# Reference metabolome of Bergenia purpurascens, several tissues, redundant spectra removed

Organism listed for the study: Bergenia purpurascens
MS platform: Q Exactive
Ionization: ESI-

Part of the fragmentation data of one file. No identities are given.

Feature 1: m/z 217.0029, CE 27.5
m/z (Th)	INTENSITY
59.0138	100.0
132.9821	2.5
174.9924	28.0
217.0029	24.0

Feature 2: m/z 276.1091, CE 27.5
m/z (Th)	INTENSITY
70.9582	52.3
160.9889	41.9
191.0559	100.0
194.9281	84.2

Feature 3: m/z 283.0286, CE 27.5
m/z (Th)	INTENSITY
59.0138	99.8
61.9883	8.7
112.9233	3.0
139.9424	4.8
140.9182	3.1
140.9427	2.2
141.9996	34.3
154.9338	2.1
157.0356	5.0
159.0148	3.1
181.9528	2.3
184.0100	10.6
201.0255	100.0
202.0276	5.4

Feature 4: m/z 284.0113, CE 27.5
m/z (Th)	INTENSITY
59.0138	7.0
99.9891	4.3
141.9996	100.0
143.0009	5.0
184.0101	32.8
202.0277	3.8
284.0112	46.0

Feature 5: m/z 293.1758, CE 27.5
m/z (Th)	INTENSITY
71.0138	7.3
177.0918	4.4
192.1155	6.7
205.1234	7.0
218.0947	2.0
220.1467	45.9
221.1544	100.0
222.1580	6.3
236.1052	66.8
237.1093	4.7
293.1758	10.7

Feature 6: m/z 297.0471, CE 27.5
m/z (Th)	INTENSITY
59.0137	2.0
74.9908	2.8
89.0429	5.8
93.0015	2.2
139.9294	0.9
149.0095	38.2
150.0097	1.6
174.8995	1.4
183.0120	2.9
206.9969	1.3
208.9758	0.8
215.9601	1.7
223.0282	4.7
225.0080	1.4
235.9170	1.0
264.9844	24.0
265.9845	1.7
281.0157	5.7
282.9948	3.2
297.0470	100.0

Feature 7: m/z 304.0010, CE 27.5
m/z (Th)	INTENSITY
59.0138	15.6
60.0171	2.0
61.9883	100.0
160.0161	6.2
161.0121	8.4
161.9629	6.0
161.9895	19.4
162.9654	3.6
204.0001	3.6
304.0014	13.7

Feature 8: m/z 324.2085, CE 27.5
m/z (Th)	INTENSITY
88.8798	20.1
110.9779	19.1
183.0117	100.0
259.1657	21.4

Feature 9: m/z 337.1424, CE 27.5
m/z (Th)	INTENSITY
59.0137	45.0
191.0561	100.0
272.8020	52.7
307.1357	62.1

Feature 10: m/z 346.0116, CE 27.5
m/z (Th)	INTENSITY
59.0138	12.6
61.9883	100.0
202.0271	4.5
202.9883	2.0
203.0228	5.2
204.0000	42.6
205.0012	3.5

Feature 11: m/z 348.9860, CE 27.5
m/z (Th)	INTENSITY
59.0138	2.8
61.9883	100.0
118.9930	2.3
190.9776	3.6
203.9999	2.0
205.0012	4.9
205.9973	7.6
206.9745	45.2
207.9762	3.1

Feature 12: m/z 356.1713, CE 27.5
m/z (Th)	INTENSITY
61.9883	100.0

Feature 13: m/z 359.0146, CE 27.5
m/z (Th)	INTENSITY
59.0138	100.0
157.0356	3.1
174.9924	25.1
201.0253	23.9
202.0269	2.5
217.0028	93.6
218.0059	3.2
359.0147	4.5

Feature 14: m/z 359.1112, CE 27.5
m/z (Th)	INTENSITY
59.0137	100.0
153.0199	49.3
161.0819	46.3
177.9912	42.6
179.0357	53.3
217.0043	46.6
271.0969	49.9
341.0528	50.9

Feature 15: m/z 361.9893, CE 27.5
m/z (Th)	INTENSITY
59.0138	77.4
60.0171	8.8
61.0180	2.6
61.9883	100.0
174.9922	11.4
175.9957	6.7
178.9852	6.4
201.0255	9.2
202.0272	2.4
202.9872	5.1
203.0225	5.2
203.9816	16.7
204.0273	7.2
217.0028	25.7
218.0063	31.8
219.0083	8.7
219.9777	55.3
219.9993	4.5
220.9961	32.9

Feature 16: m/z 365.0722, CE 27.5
m/z (Th)	INTENSITY
85.0295	6.9
87.0088	2.0
93.0345	2.6
127.0403	2.0
191.0561	100.0
192.0599	3.8

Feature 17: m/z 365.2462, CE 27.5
m/z (Th)	INTENSITY
52.2170	38.8
59.5281	38.7
69.5646	90.3
69.5683	100.0
92.9144	42.8

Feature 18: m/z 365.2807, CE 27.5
m/z (Th)	INTENSITY
59.0137	100.0
61.9885	80.6
212.9841	78.0
342.8605	88.2
346.3503	86.7

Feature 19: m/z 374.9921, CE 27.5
m/z (Th)	INTENSITY
59.0138	71.3
82.9541	8.6
132.9820	2.4
135.0452	5.2
143.0016	3.5
161.0240	3.2
174.9924	30.4
179.0350	3.5
201.0163	2.7
217.0029	100.0
218.0063	3.2
374.9914	6.6

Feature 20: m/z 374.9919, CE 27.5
m/z (Th)	INTENSITY
59.0138	63.1
174.9924	24.0
217.0028	100.0
218.0063	4.1
272.8542	5.9
314.8648	11.4
332.8752	2.1
374.9905	7.2

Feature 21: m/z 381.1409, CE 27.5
m/z (Th)	INTENSITY
74.9907	24.4
91.0221	41.8
93.0014	12.5
159.0847	100.0
160.0867	4.8
161.0640	9.3

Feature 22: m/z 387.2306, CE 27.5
m/z (Th)	INTENSITY
50.4420	24.6
51.3418	23.5
59.0136	62.1
67.3476	30.1
69.5061	100.0
73.3360	21.9
77.3572	24.6
93.7835	21.2
161.7684	24.6

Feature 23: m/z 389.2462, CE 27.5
m/z (Th)	INTENSITY
53.0752	90.6
174.8203	80.0
188.0844	100.0

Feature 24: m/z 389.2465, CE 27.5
m/z (Th)	INTENSITY
61.9883	95.4
69.9461	78.2
93.1108	88.7
98.9390	68.5
106.0150	92.8
121.0291	84.7
183.9967	100.0
205.2230	89.3
233.7927	78.5
274.3331	73.4

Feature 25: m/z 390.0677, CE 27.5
m/z (Th)	INTENSITY
61.9883	100.0
69.0823	2.8
135.0452	3.8
169.0147	2.0
191.0562	6.6
192.0595	2.1
218.9755	2.2
262.9654	2.8
275.0208	3.4
300.9989	8.7

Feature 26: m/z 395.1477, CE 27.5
m/z (Th)	INTENSITY
59.0137	100.0
83.8036	42.0
132.6802	43.4
161.0473	49.1
215.3792	53.3
376.6842	51.6

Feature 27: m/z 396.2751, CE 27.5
m/z (Th)	INTENSITY
61.9881	9.0
79.9572	10.3
96.9600	100.0
113.0636	8.8
210.7560	8.5
393.3842	10.3

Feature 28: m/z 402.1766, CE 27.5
m/z (Th)	INTENSITY
108.0217	2.2
130.0874	100.0
131.0910	3.5

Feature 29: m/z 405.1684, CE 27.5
m/z (Th)	INTENSITY
59.0137	36.9
67.1583	14.8
69.2734	100.0
70.7948	16.4
74.4247	14.3
80.3028	16.2
98.2187	35.5
111.6511	18.8
126.2705	19.3
399.8771	18.9
405.1668	22.1

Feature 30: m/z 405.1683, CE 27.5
m/z (Th)	INTENSITY
59.0136	29.7
61.9883	100.0
133.0634	10.1
169.1232	16.6
405.1684	42.7

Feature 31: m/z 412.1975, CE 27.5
m/z (Th)	INTENSITY
51.9220	19.6
66.1118	21.1
69.4622	100.0
71.0136	43.1
75.2331	18.2
77.4271	20.0
117.2378	19.1
148.7219	24.4
229.9519	20.1
338.5578	25.3

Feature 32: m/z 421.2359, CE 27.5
m/z (Th)	INTENSITY
80.9167	2.4
163.1128	100.0
164.1165	4.6
339.2327	66.8
340.2360	9.7

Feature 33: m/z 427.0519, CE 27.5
m/z (Th)	INTENSITY
60.9930	12.5
88.9881	100.0
96.9601	19.3
149.0609	2.4
337.0562	2.3
381.1763	3.7

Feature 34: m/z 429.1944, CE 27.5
m/z (Th)	INTENSITY
99.9258	4.4
100.9336	36.9
115.9207	100.0
116.9208	4.3
116.9286	6.7
172.9547	12.8
381.1725	2.1
429.1950	12.5

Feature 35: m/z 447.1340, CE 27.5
m/z (Th)	INTENSITY
59.0137	0.9
78.9590	41.3
96.9697	2.6
149.0009	18.7
151.0040	1.1
152.9961	1.5
158.9256	0.9
178.9981	0.9
179.0118	2.8
205.1600	1.1
211.1345	1.9
255.0301	2.0
271.0258	4.7
284.0340	0.9
285.0406	1.3
300.0271	7.3
301.0355	5.4
417.1261	1.2
431.1035	2.5
447.1351	100.0

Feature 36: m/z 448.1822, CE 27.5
m/z (Th)	INTENSITY
59.0138	2.0
61.9883	100.0

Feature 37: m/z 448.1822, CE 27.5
m/z (Th)	INTENSITY
59.0137	5.7
61.9883	100.0

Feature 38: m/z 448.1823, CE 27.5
m/z (Th)	INTENSITY
59.0138	2.2
61.9883	100.0
211.1339	2.2
272.0282	2.0
301.0320	5.3
302.0374	2.6

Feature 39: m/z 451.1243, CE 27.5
m/z (Th)	INTENSITY
59.0138	11.6
61.9883	3.7
71.0138	8.7
73.0294	2.2
83.0138	1.7
85.0295	3.3
89.0245	3.9
93.0346	6.0
95.0138	4.0
97.0296	1.9
101.0244	6.6
107.0139	6.2
108.0218	3.8
109.0294	5.0
111.0089	2.4
113.0247	3.2
119.0501	2.9
123.0088	21.3
124.0167	17.6
125.0244	29.9
137.0244	10.8
139.0040	4.2
140.0112	3.1
141.0192	3.8
151.0037	14.7
152.0117	4.6
153.0195	5.8
168.0062	6.4
169.0142	37.6
179.0351	4.1
211.0248	7.8
239.0555	2.1
271.0458	4.1
305.1602	3.8
313.0562	7.2
451.1294	100.0

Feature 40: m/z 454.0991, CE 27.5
m/z (Th)	INTENSITY
61.9883	100.0
